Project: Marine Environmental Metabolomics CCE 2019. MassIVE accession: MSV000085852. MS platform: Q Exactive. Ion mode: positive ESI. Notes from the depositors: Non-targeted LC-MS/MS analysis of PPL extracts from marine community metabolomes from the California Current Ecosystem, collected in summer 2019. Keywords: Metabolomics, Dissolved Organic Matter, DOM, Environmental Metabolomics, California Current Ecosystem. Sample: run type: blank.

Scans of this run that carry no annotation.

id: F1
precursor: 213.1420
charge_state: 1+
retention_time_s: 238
ProductMz  Int.
82.945  1
84.960  1
88.076  1
93.070  1
95.017  1
97.065  1
107.086  1
113.017  2
129.048  20
131.027  6
135.080  1
137.096  1
145.043  35
147.022  4
179.100  6
195.131  21
197.111  9
213.142  100
//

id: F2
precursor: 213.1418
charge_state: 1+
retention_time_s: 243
ProductMz  Int.
95.016  1
113.017  2
129.048  22
131.027  6
145.043  37
147.022  4
179.100  7
195.095  1
195.131  20
197.110  10
213.142  100
//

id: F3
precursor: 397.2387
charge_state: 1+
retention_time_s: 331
ProductMz  Int.
379.229  46
379.313  100
397.239  84
//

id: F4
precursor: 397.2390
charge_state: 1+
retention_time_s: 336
ProductMz  Int.
303.231  3
379.229  50
379.314  100
397.239  81
//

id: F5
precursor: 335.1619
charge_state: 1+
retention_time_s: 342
ProductMz  Int.
80.949  1
103.040  3
178.060  1
215.054  3
245.063  5
246.117  2
265.807  1
275.074  7
305.083  6
331.131  1
335.162  100
//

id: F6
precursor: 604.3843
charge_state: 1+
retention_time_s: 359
ProductMz  Int.
87.044  42
121.065  21
163.075  12
177.127  100
207.101  53
219.137  7
263.163  46
//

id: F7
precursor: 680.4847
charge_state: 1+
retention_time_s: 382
ProductMz  Int.
89.060  3
133.086  3
327.077  13
383.141  34
439.203  61
495.266  100
551.328  72
607.391  90
663.453  50
663.565  3
//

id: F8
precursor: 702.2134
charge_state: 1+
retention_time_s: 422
ProductMz  Int.
91.058  74
149.045  18
167.055  24
223.063  45
225.043  27
227.023  10
268.979  19
281.051  11
285.010  67
299.062  75
303.019  7
342.997  10
355.070  100
359.028  76
371.102  24
373.079  12
429.089  25
445.120  6
//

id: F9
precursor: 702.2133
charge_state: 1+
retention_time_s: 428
ProductMz  Int.
91.058  61
149.045  10
167.056  19
223.063  34
225.043  26
227.023  6
268.979  14
281.052  11
283.031  6
285.009  57
297.082  12
299.062  62
303.020  10
355.070  100
359.028  70
371.102  24
373.082  11
429.088  34
//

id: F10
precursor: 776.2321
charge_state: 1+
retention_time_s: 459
ProductMz  Int.
91.058  67
149.045  21
167.055  27
223.063  33
225.042  30
227.022  11
268.978  16
281.051  12
285.010  66
299.062  87
303.019  10
341.017  11
342.997  9
355.070  100
359.029  68
371.101  28
373.081  12
429.088  22
//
